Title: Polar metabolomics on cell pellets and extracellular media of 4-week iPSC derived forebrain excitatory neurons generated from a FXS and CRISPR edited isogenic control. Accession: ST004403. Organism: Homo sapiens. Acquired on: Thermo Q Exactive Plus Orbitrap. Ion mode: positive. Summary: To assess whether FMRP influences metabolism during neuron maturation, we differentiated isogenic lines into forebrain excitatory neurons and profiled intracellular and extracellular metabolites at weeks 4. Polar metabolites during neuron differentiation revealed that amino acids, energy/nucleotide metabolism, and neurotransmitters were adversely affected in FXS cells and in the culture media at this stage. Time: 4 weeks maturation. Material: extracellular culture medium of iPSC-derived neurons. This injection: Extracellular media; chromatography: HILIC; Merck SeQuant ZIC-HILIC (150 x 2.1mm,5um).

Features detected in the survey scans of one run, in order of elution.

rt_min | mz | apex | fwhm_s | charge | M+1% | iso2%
12.50 | 195.138 | 4.5e4 | 14 | - | - | -
12.52 | 147.107 | 2.2e5 | 16 | - | - | -
12.52 | 210.109 | 2.1e5 | 25 | - | - | -
12.52 | 185.069 | 1.7e5 | 13 | - | - | -
12.52 | 582.273 | 1.7e5 | 29 | - | - | -
12.52 | 260.072 | 1.6e5 | 23 | - | - | -
12.52 | 130.092 | 1.2e5 | 12 | - | - | -
12.52 | 399.157 | 9.6e4 | 23 | - | - | -
12.52 | 331.165 | 9.0e4 | 17 | - | - | -
12.52 | 200.128 | 7.2e4 | 36 | - | - | -
12.52 | 247.043 | 7.0e4 | 36 | - | - | -
12.52 | 165.077 | 6.9e4 | 69 | - | - | -
12.52 | 393.139 | 6.4e4 | 12 | - | - | -
12.52 | 225.052 | 6.3e4 | 29 | - | - | -
12.52 | 165.102 | 6.0e4 | 234 | - | - | -
12.52 | 168.066 | 4.8e4 | 45 | - | - | -
12.52 | 385.028 | 4.2e4 | 16 | - | - | -
12.52 | 226.180 | 3.9e4 | 10 | - | - | -
12.55 | 359.164 | 4.6e5 | 16 | 1 | 12 | -
12.55 | 365.105 | 2.3e5 | 39 | - | - | -
12.55 | 89.098 | 1.9e5 | 12 | - | - | -
12.55 | 311.035 | 1.9e5 | 23 | - | - | -
12.55 | 207.051 | 1.3e5 | 22 | - | - | -
12.55 | 413.164 | 1.0e5 | 16 | - | - | -
12.55 | 479.123 | 7.5e4 | 7 | - | - | -
12.55 | 435.146 | 7.4e4 | 20 | - | - | -
12.55 | 280.162 | 6.6e4 | 149 | - | - | -
12.57 | 153.133 | 6.2e5 | 16 | - | - | -
12.57 | 368.221 | 5.6e5 | 17 | 1 | 17 | -
12.57 | 136.107 | 3.1e5 | 16 | - | - | -
12.57 | 315.188 | 3.1e5 | 14 | 1 | 20 | -
12.57 | 337.170 | 2.3e5 | 17 | - | - | -
12.57 | 293.218 | 1.1e5 | 9 | - | - | -
12.57 | 527.251 | 1.1e5 | 10 | - | - | -
12.57 | 289.053 | 9.7e4 | 23 | - | - | -
12.57 | 266.143 | 9.1e4 | 23 | - | - | -
12.57 | 363.046 | 7.0e4 | 27 | - | - | -
12.57 | 267.059 | 5.7e4 | 30 | - | - | -
12.57 | 290.269 | 5.2e4 | 12 | - | - | -
12.57 | 206.190 | 5.2e4 | 41 | - | - | -
12.57 | 182.024 | 4.6e4 | 6 | - | - | -
12.59 | 250.051 | 6.3e5 | 26 | - | - | -
12.59 | 251.135 | 1.9e5 | 22 | - | - | -
12.59 | 267.113 | 1.1e5 | 22 | - | - | -
12.59 | 505.257 | 9.7e4 | 13 | - | - | -
12.59 | 212.106 | 8.0e4 | 22 | - | - | -
12.59 | 353.147 | 8.0e4 | 16 | - | - | -
12.59 | 212.085 | 7.8e4 | 16 | - | - | -
12.59 | 402.164 | 7.5e4 | 22 | - | - | -
12.59 | 375.138 | 6.8e4 | 16 | - | - | -
12.59 | 601.286 | 6.0e4 | 22 | - | - | -
12.59 | 164.107 | 5.6e4 | 133 | - | - | -
12.59 | 381.079 | 5.0e4 | 9 | - | - | -
12.62 | 112.076 | 2.5e5 | 25 | - | - | -
12.62 | 311.269 | 5.1e4 | 19 | - | - | -
12.64 | 250.101 | 6.3e4 | 14 | - | - | -
12.64 | 208.170 | 5.6e4 | 19 | - | - | -
12.64 | 252.048 | 5.1e4 | 26 | - | - | -
12.67 | 600.284 | 1.8e5 | 27 | - | - | -
12.67 | 377.162 | 7.4e4 | 22 | - | - | -
12.67 | 147.055 | 5.2e4 | 14 | - | - | -
12.69 | 231.069 | 3.4e5 | 33 | - | - | -
12.69 | 209.075 | 2.7e5 | 30 | - | - | -
12.69 | 226.086 | 1.0e5 | 23 | - | - | -
12.69 | 315.039 | 6.4e4 | 38 | - | - | -
12.69 | 389.012 | 5.7e4 | 16 | - | - | -
12.69 | 192.175 | 5.2e4 | 23 | - | - | -
12.71 | 249.067 | 1.5e5 | 33 | - | - | -
12.71 | 263.146 | 1.1e5 | 48 | - | - | -
12.71 | 213.123 | 6.0e4 | 221 | - | - | -
12.71 | 129.074 | 5.8e4 | 25 | - | - | -
12.71 | 281.164 | 5.7e4 | 9 | - | - | -
12.71 | 383.217 | 5.2e4 | 35 | - | - | -
12.71 | 241.180 | 5.2e4 | 25 | - | - | -
12.74 | 266.079 | 1.0e5 | 30 | - | - | -
12.74 | 220.206 | 5.4e4 | 20 | - | - | -
12.74 | 200.128 | 4.4e4 | 22 | - | - | -
12.76 | 271.143 | 1.1e5 | 22 | - | - | -
12.76 | 297.041 | 1.1e5 | 30 | - | - | -
12.76 | 186.149 | 5.1e4 | 22 | - | - | -
12.76 | 254.175 | 3.8e4 | 14 | - | - | -
12.79 | 126.074 | 3.9e4 | 14 | - | - | -
12.79 | 331.016 | 3.2e4 | 10 | - | - | -
12.81 | 128.071 | 6.2e5 | 61 | - | - | -
12.81 | 201.160 | 6.5e4 | 42 | - | - | -
12.81 | 242.907 | 5.4e4 | 9 | - | - | -
12.81 | 125.090 | 3.7e4 | 9 | - | - | -
12.81 | 197.129 | 3.5e4 | 13 | - | - | -
12.84 | 180.904 | 6.4e4 | 17 | - | - | -
12.84 | 110.097 | 5.2e4 | 9 | - | - | -
12.84 | 185.165 | 4.6e4 | 20 | - | - | -
12.84 | 162.113 | 4.3e4 | 14 | - | - | -
12.84 | 161.092 | 4.1e4 | 13 | - | - | -
12.84 | 94.046 | 4.0e4 | 10 | - | - | -
12.86 | 74.095 | 8.8e4 | 17 | - | - | -
12.86 | 172.112 | 6.3e4 | 87 | - | - | -
12.86 | 280.169 | 5.7e4 | 16 | - | - | -
12.86 | 238.180 | 5.0e4 | 26 | - | - | -
12.86 | 340.268 | 4.9e4 | 14 | - | - | -
12.86 | 235.180 | 4.9e4 | 14 | - | - | -
